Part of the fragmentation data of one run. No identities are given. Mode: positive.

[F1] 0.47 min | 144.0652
113.029 1000, 112.021 443, 126.037 245, 98.061 153, 114.032 69, 80.051 61, 85.011 54, 81.058 38, 115.022 38, 72.936 37
118.067 34, 99.025 34

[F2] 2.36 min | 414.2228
414.225 1000, 368.215 175, 110.071 101, 126.103 96, 412.209 89, 164.073 80, 149.105 78, 412.135 78, 167.080 73, 295.054 70
168.089 68, 156.076 66, 370.232 56, 83.065 55, 262.038 55, 338.078 55, 104.071 53, 255.127 53

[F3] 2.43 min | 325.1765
207.113 1000, 325.176 710, 189.104 142, 208.118 99, 101.060 99, 107.062 97, 82.066 76, 161.108 47, 83.049 40, 146.096 39
157.105 33, 145.079 32

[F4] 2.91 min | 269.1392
226.180 1000, 180.011 365, 152.017 209, 100.076 130, 254.177 84, 84.081 80, 107.085 76, 149.007 71, 250.015 58, 178.034 57
79.054 56, 101.075 51, 208.171 48, 151.110 46, 116.069 45, 108.051 42, 135.045 39, 175.112 38

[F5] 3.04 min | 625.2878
622.030 1000, 623.033 253, 540.008 126, 477.990 54, 393.973 45, 558.020 38, 475.999 37

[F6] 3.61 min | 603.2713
415.166 1000, 263.083 608, 245.071 464, 416.171 287, 227.061 240, 281.088 108, 433.178 94, 417.177 75, 419.163 52, 601.320 50
130.085 48, 228.067 41, 331.194 40, 124.077 40, 128.073 40, 147.045 38, 265.088 37, 175.116 36

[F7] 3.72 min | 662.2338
295.098 1000, 267.103 215, 296.102 191, 313.108 109, 268.107 40

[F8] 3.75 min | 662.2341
295.098 1000, 267.103 210, 296.101 208, 313.109 109, 268.106 36, 249.091 31

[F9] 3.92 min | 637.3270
344.175 1000, 343.167 319, 637.329 304, 345.179 183, 469.260 154, 512.240 132, 369.226 81, 287.140 68, 305.148 55, 303.134 47
383.181 45, 333.065 44, 367.210 43, 470.266 42, 257.128 41, 346.177 38

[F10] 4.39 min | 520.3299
520.329 1000, 402.266 71, 420.275 59, 518.317 40, 384.255 33, 348.219 16, 421.283 14, 107.052 12, 403.265 12, 206.119 11
517.281 11, 227.119 11, 385.251 10, 177.056 10, 349.219 10, 241.083 9, 356.271 9, 277.167 9

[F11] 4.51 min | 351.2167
351.217 1000, 349.199 165, 334.242 85, 335.237 83, 95.085 78, 93.071 76, 108.080 72, 176.146 72, 177.092 69, 137.062 69
129.073 67, 333.207 65, 349.257 62, 153.128 60, 129.103 59, 181.101 59, 163.074 56, 237.110 54

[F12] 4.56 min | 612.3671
487.285 1000, 612.368 799, 488.289 274, 126.090 44, 489.290 43, 610.359 33

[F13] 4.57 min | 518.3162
518.315 1000, 400.254 114, 382.243 70, 418.262 49, 475.322 27, 401.254 25, 502.306 22, 354.245 18, 515.411 17, 516.340 16
383.238 14, 516.266 14, 420.277 14, 404.278 13, 501.302 13, 516.303 13, 347.212 12, 503.302 12

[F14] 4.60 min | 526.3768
526.379 1000, 331.084 470, 524.412 240, 524.360 168, 199.182 146, 114.092 145, 467.389 92, 480.331 73, 332.089 51, 481.352 51
216.215 47, 508.368 45, 468.395 41, 523.360 40, 130.089 39, 123.044 37, 413.343 37, 289.179 34

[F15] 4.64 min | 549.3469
300.186 1000, 299.177 449, 549.349 300, 425.268 202, 301.189 200, 424.262 116, 426.270 54, 547.373 30

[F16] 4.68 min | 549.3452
300.185 1000, 299.178 454, 549.344 350, 547.343 315, 301.192 259, 426.283 207, 382.240 197, 84.082 186, 425.268 161, 501.336 139
400.253 95, 546.339 93, 424.264 91, 302.197 66, 483.326 62, 427.282 61, 383.241 59, 241.171 53

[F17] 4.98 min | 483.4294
483.430 1000, 244.206 385, 100.076 246, 378.339 195, 425.343 151, 396.351 149, 481.371 134, 420.365 133, 481.307 130, 295.150 126
226.190 120, 411.322 116, 171.150 109, 336.259 104, 286.209 102, 381.280 92, 133.099 88, 254.205 88

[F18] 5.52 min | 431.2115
133.066 1000, 429.285 171, 134.070 137, 120.082 95, 105.070 58, 185.131 32

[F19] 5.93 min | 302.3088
302.309 1000, 284.300 268, 88.078 50, 70.068 39, 95.047 37

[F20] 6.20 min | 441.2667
155.012 1000, 98.985 349, 299.266 146, 173.022 82, 179.109 67, 179.071 61, 237.109 58, 121.100 53, 221.117 44, 367.184 44
159.115 43, 95.088 43, 123.043 42, 187.151 42, 195.106 40, 439.282 39, 439.228 39, 123.080 37

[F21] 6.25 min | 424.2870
252.271 1000, 270.281 232, 253.274 214, 155.012 127, 350.252 87, 424.285 87, 406.278 77, 271.284 50, 95.087 42, 98.987 34
159.114 34

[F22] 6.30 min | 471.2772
299.260 1000, 300.264 219, 173.134 134, 81.070 105, 97.068 103, 95.088 76, 163.147 76, 296.267 76, 123.119 75, 109.064 73
469.258 72, 155.068 68, 181.088 68, 111.122 66, 425.210 65, 455.322 61, 279.123 59, 195.032 58

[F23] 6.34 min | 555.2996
555.303 1000, 553.384 56, 277.149 46, 453.232 42, 181.087 41, 197.081 37, 482.276 37, 283.118 35, 337.173 35, 397.198 35
423.269 33, 481.275 33, 161.134 32, 237.112 32, 424.258 31, 498.251 30, 325.162 30, 295.155 29

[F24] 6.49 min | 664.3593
664.357 1000, 563.270 571, 564.276 354, 661.422 100, 565.279 89, 397.203 85, 661.901 85, 604.331 82, 662.412 72, 123.042 67
662.464 66, 195.101 61, 337.169 60, 519.282 60, 377.208 58, 353.240 55, 293.139 54, 124.086 43

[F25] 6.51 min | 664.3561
664.357 1000, 563.271 560, 564.275 265, 661.425 148, 604.338 87, 662.438 86, 519.284 68, 662.398 68, 293.143 45, 605.336 45
595.290 38, 305.178 36, 565.268 36, 123.042 35, 311.155 33, 531.306 33, 632.331 32, 179.073 31

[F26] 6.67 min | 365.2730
365.273 1000, 347.261 164, 237.114 70, 348.260 66, 179.070 58, 159.121 57, 249.190 54, 121.065 51, 179.105 41, 193.087 38

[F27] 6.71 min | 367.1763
365.274 1000, 347.264 391, 348.269 140, 237.112 122, 125.064 72, 81.071 68, 319.270 56, 320.274 55, 145.105 54, 119.087 51
365.212 45, 139.006 44, 149.099 41, 179.109 40, 201.084 40

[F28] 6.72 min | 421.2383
421.238 1000, 321.147 746, 146.983 419, 221.059 390, 419.191 125, 203.046 77, 256.195 55, 123.119 54, 141.095 54, 135.119 52
139.012 50, 121.105 49, 275.122 47, 238.179 46, 123.082 45, 121.067 42, 359.227 42, 120.970 40

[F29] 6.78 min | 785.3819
785.383 1000, 295.157 39, 411.218 33, 421.232 24, 749.977 24, 123.042 23, 307.159 23, 265.116 21

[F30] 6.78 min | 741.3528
741.359 1000, 291.235 57, 183.108 56, 411.220 49, 385.195 47, 739.435 42, 705.930 41, 367.186 37, 237.112 37, 739.528 34

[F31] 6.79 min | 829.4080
829.409 1000, 729.485 35, 195.101 28, 137.059 26, 385.185 23, 443.194 23, 728.473 21, 239.127 20

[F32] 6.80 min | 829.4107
829.408 1000, 291.234 24, 793.982 21, 195.102 21, 793.480 20, 177.115 20, 335.265 18, 381.199 18

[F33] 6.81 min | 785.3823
785.384 1000, 123.044 83, 749.454 73, 121.067 60, 133.087 58, 685.448 55, 247.211 46, 437.201 46, 371.161 42, 783.364 40
756.401 39, 177.114 37, 223.100 37, 277.220 37

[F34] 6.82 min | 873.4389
873.439 1000, 247.205 39, 137.058 27, 271.121 22, 177.113 21, 237.113 21, 123.042 20, 133.087 20

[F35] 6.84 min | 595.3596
595.355 1000, 133.086 195, 566.000 154, 177.116 124, 407.208 118, 593.347 117, 451.234 116, 166.094 113, 551.336 88, 566.337 88
247.208 85, 102.070 80, 495.263 73, 123.045 71, 89.060 64, 121.064 59, 144.079 57, 335.191 54

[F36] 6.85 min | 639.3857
639.385 1000, 610.031 125, 595.358 116, 133.090 76, 610.701 71, 451.236 67, 177.115 63, 637.371 60, 595.867 53, 610.357 53
596.375 52, 247.208 50, 423.226 43, 163.116 42, 407.210 41, 237.108 34, 636.365 34, 97.066 32

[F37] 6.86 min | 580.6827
580.680 1000, 529.322 200, 133.088 144, 578.674 141, 451.237 125, 177.114 123, 529.828 85, 407.207 75, 89.061 74, 551.325 73
166.090 68, 551.661 66, 495.264 62, 121.068 54, 552.005 52, 147.082 51, 579.009 51, 183.102 49

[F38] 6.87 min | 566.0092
566.005 1000, 133.088 292, 536.656 180, 451.234 173, 407.210 162, 247.209 148, 89.062 142, 363.186 130, 564.333 107, 495.260 100
135.120 98, 523.274 95, 536.991 89, 537.322 87, 199.094 84, 177.113 82, 121.066 77, 147.083 75

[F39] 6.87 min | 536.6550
536.651 1000, 534.648 269, 133.089 179, 89.060 141, 495.263 120, 407.206 117, 534.982 114, 363.182 112, 451.231 103, 121.065 95
102.069 94, 189.100 88, 485.293 86, 199.098 84, 189.046 79, 251.127 76, 419.233 76, 267.134 74

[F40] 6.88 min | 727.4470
727.445 1000, 133.088 58, 683.417 46, 247.208 42, 683.922 42, 89.061 34, 177.113 27, 291.235 26, 451.237 20, 684.419 17
121.067 17, 144.080 14, 124.081 13, 725.448 12, 87.044 12, 495.265 11, 166.095 10, 102.069 9

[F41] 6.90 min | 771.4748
771.472 1000, 133.088 69, 727.453 53, 728.451 41, 247.209 41, 727.946 33, 177.113 32, 291.233 30, 121.066 27, 221.142 21
451.236 20, 705.435 18, 495.263 18, 188.104 18, 768.463 17, 166.091 17, 705.943 15, 248.212 14

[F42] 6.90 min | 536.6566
536.653 1000, 534.647 229, 451.234 168, 534.979 158, 177.117 136, 133.089 120, 363.180 116, 89.062 110, 121.065 110, 495.268 99
407.207 93, 315.187 87, 137.062 87, 144.078 75, 135.085 70, 195.098 70, 237.119 69, 175.032 63

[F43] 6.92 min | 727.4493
727.446 1000, 133.087 39, 89.061 37, 247.210 34, 177.115 30, 291.235 25, 683.419 24, 683.917 22, 144.079 18, 451.234 16
684.403 15, 124.083 14, 121.065 13, 724.432 12, 166.092 11, 407.222 11, 725.453 10, 146.096 10

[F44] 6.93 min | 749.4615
749.458 1000, 133.088 84, 89.062 39, 177.114 39, 705.931 30, 247.207 28, 705.422 24, 291.233 23, 746.447 22, 121.064 22
166.092 19, 706.427 18, 683.413 18, 124.082 17, 747.484 17, 363.184 16, 102.071 12, 335.271 12

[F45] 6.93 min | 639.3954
639.391 1000, 133.088 49, 89.061 25, 247.209 25, 636.879 16, 407.212 15, 636.386 14, 595.363 14, 291.235 14, 637.386 14
121.066 12, 451.238 11, 596.337 9, 610.364 9, 144.078 8, 111.044 8, 495.263 8, 177.114 8

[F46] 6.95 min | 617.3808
617.379 1000, 540.016 103, 477.997 50, 133.088 45, 558.029 41, 393.977 32, 455.995 31, 614.367 24, 247.210 22, 475.992 21
144.079 19, 413.980 19, 331.963 18, 124.082 18, 289.946 16, 89.063 15, 121.066 15, 451.239 15

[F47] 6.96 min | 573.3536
573.352 1000, 121.068 43, 237.111 42, 124.081 27, 133.087 24, 571.404 19, 247.205 18, 255.122 16, 89.062 16, 137.057 15
269.140 15, 177.117 15, 571.321 15, 165.094 15, 570.841 14, 221.139 14, 570.323 14, 530.795 14

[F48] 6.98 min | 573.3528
573.352 1000, 133.087 88, 89.060 60, 407.213 58, 570.345 57, 415.198 46, 291.238 43, 181.084 40, 123.040 39, 177.116 38
570.847 36, 295.155 33, 121.065 32, 102.069 31, 91.057 30, 570.282 29, 451.258 28, 571.256 28

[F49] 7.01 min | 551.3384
551.338 1000, 523.285 179, 523.250 150, 522.230 148, 525.298 136, 123.042 105, 509.251 104, 481.287 103, 549.358 85, 535.282 82
357.234 80, 478.245 78, 119.088 76, 193.085 67, 121.066 66, 121.104 62, 537.282 62, 524.272 62

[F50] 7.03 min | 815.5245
815.525 1000, 133.088 38, 489.436 35, 247.217 27, 248.215 27, 165.091 24, 163.077 24, 771.479 19, 399.142 18, 467.279 18

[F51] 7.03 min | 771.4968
771.497 1000, 133.087 24, 123.046 22, 265.144 22, 144.078 20, 377.213 20, 734.875 18, 727.944 18, 237.119 17, 769.498 17
151.074 17, 407.210 17, 311.153 16, 413.005 16

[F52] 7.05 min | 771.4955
771.495 1000, 237.113 50, 195.102 48, 345.240 39, 381.185 32, 385.193 31, 209.080 29, 295.154 28, 369.195 27

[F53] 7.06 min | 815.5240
815.523 1000, 311.154 55, 382.208 54, 369.196 51, 165.091 45, 211.096 43

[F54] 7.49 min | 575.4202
575.421 1000, 535.279 107, 179.071 37, 123.043 32, 137.058 31, 197.076 26, 97.068 26

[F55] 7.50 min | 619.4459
540.012 1000, 619.448 673, 477.997 249, 558.024 231, 476.002 208, 393.973 162, 455.995 152, 331.962 106, 413.980 90, 415.975 88
351.958 78, 457.988 58, 289.947 53, 541.016 53, 295.156 49, 333.961 46, 395.965 42, 539.934 37

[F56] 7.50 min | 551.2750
551.275 1000, 549.262 128, 123.043 67, 237.113 65, 211.100 64, 549.378 64, 525.251 56, 521.255 51, 223.100 48, 137.060 47
155.073 42, 89.061 41, 323.155 41, 493.243 38, 360.184 38

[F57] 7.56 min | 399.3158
399.314 1000, 209.082 115, 237.112 70, 287.128 49, 181.084 46, 119.089 44, 209.057 42, 397.194 40

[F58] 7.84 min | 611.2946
611.293 1000, 609.279 682, 593.279 169, 550.261 165, 549.257 155, 551.270 137, 561.256 133, 594.287 121, 552.281 97, 591.272 83
533.262 81, 517.267 70, 562.263 69, 579.271 65, 477.236 64, 478.243 63, 559.243 52, 553.284 52

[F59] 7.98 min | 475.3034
251.050 1000, 307.113 841, 363.177 775, 308.118 137, 252.054 133, 364.178 130, 419.235 57, 365.187 34

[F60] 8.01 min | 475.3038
251.050 1000, 307.113 736, 363.176 645, 308.117 166, 252.053 163, 364.180 145

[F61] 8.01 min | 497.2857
497.286 1000, 441.222 159, 495.272 55, 237.111 54, 123.042 51, 193.085 47, 223.092 46, 442.220 45, 209.083 36, 495.229 33
251.129 31, 295.153 27, 235.132 26, 221.121 24, 135.084 24, 123.081 22, 249.116 20

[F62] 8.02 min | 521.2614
521.264 1000, 519.266 343, 462.251 62, 493.267 43, 449.277 37, 237.109 23, 463.258 21, 123.042 14, 137.061 13, 450.282 13
235.128 13, 519.338 12, 434.249 11, 506.245 11, 251.125 11

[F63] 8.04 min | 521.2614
521.261 1000, 519.269 156, 493.266 54, 462.248 49, 506.237 20, 463.249 20, 449.273 19, 494.266 16, 450.280 15, 434.249 14
123.044 13, 448.236 13, 433.214 11, 492.219 8, 464.266 6, 223.102 5, 451.252 5, 519.163 5

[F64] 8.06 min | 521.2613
521.262 1000, 519.268 110, 493.268 44, 462.247 40, 449.274 22, 463.255 21, 450.280 20, 494.266 17, 448.235 16, 433.203 11
193.088 9, 478.248 9, 506.244 9, 420.231 8, 419.231 7, 519.383 7, 121.107 7, 295.151 7

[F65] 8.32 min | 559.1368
559.136 1000, 123.041 144, 237.110 91, 295.147 80, 137.060 74, 197.082 72, 301.208 70, 301.067 67, 193.085 66, 195.104 66
223.098 63, 255.125 56, 181.086 55, 251.127 55, 251.093 54, 179.070 51, 557.342 51, 557.261 49

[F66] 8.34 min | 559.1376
559.138 1000, 123.042 120, 137.057 113, 237.116 99, 181.084 77, 221.116 75, 311.149 70, 223.093 69, 255.124 62, 501.398 62
355.069 60, 381.194 57, 209.080 53, 223.067 52, 302.218 50, 141.091 49, 211.135 49

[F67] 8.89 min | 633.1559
633.157 1000, 355.076 56, 357.071 48, 255.122 44, 123.042 35, 181.088 34, 225.046 32, 223.070 25, 327.149 25, 211.099 24
302.064 23, 293.138 22, 193.086 21, 301.067 21, 195.102 21, 251.096 20, 299.059 20, 239.129 19

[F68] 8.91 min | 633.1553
633.157 1000, 357.073 58, 123.040 56, 197.083 47, 195.104 46, 251.130 44, 209.082 44, 242.851 44, 327.140 43, 123.081 39
223.063 39, 237.110 38, 353.194 37, 358.076 36, 295.153 35, 181.087 34, 361.031 33, 311.152 32

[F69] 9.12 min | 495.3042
495.304 1000, 267.124 123, 237.114 119, 295.154 106, 123.042 91, 184.890 70, 197.079 63, 195.101 58, 181.086 56, 493.241 53
367.176 48, 209.080 47, 333.202 45, 238.117 43, 217.123 42, 193.085 41, 164.085 40, 293.139 40

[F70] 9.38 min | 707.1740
707.174 1000, 123.043 47, 355.072 43, 356.071 36, 209.082 33, 357.076 32, 223.066 27, 285.013 23, 286.011 22, 705.395 21
237.104 21, 361.032 21, 293.135 20, 181.084 18, 179.068 18, 225.072 17, 369.192 17, 323.153 16

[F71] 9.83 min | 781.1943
781.193 1000, 357.072 58, 355.073 57, 223.063 47, 356.074 47, 123.043 45, 361.030 32, 301.063 31, 181.084 29, 359.034 29
225.061 28, 299.070 27, 372.104 26, 421.220 24, 300.061 23, 193.085 23, 295.154 22, 237.108 22

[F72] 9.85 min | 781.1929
781.191 1000, 123.043 63, 237.112 45, 195.103 39, 197.080 38, 137.057 34, 209.078 34, 357.071 34, 235.130 33, 355.076 31
431.095 30, 425.219 30, 138.061 29, 224.066 29, 381.188 29, 251.120 27, 351.183 27, 181.088 26

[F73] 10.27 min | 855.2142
855.213 1000, 123.042 111, 356.074 111, 209.081 100, 355.070 93, 357.075 92, 197.082 88, 211.094 72, 299.063 72, 195.101 72
371.108 71, 853.472 65, 853.416 64, 255.120 62, 285.014 59, 137.057 57, 286.006 56, 311.148 50

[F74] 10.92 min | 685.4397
685.439 1000, 237.111 42, 123.042 42, 197.078 25, 181.083 24, 137.059 23, 216.922 20, 383.202 19, 251.128 19, 369.198 19
381.193 19, 267.123 18, 323.143 17, 683.442 17, 311.148 16, 253.140 16, 367.171 16, 251.097 16

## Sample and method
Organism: Ceratotherium simum simum
MS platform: maXis
Study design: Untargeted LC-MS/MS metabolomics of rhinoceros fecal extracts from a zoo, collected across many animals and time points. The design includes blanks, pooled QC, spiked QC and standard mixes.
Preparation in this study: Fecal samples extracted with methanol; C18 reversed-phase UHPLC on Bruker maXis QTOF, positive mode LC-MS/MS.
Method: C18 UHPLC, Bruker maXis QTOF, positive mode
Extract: methanol
Material: feces
Data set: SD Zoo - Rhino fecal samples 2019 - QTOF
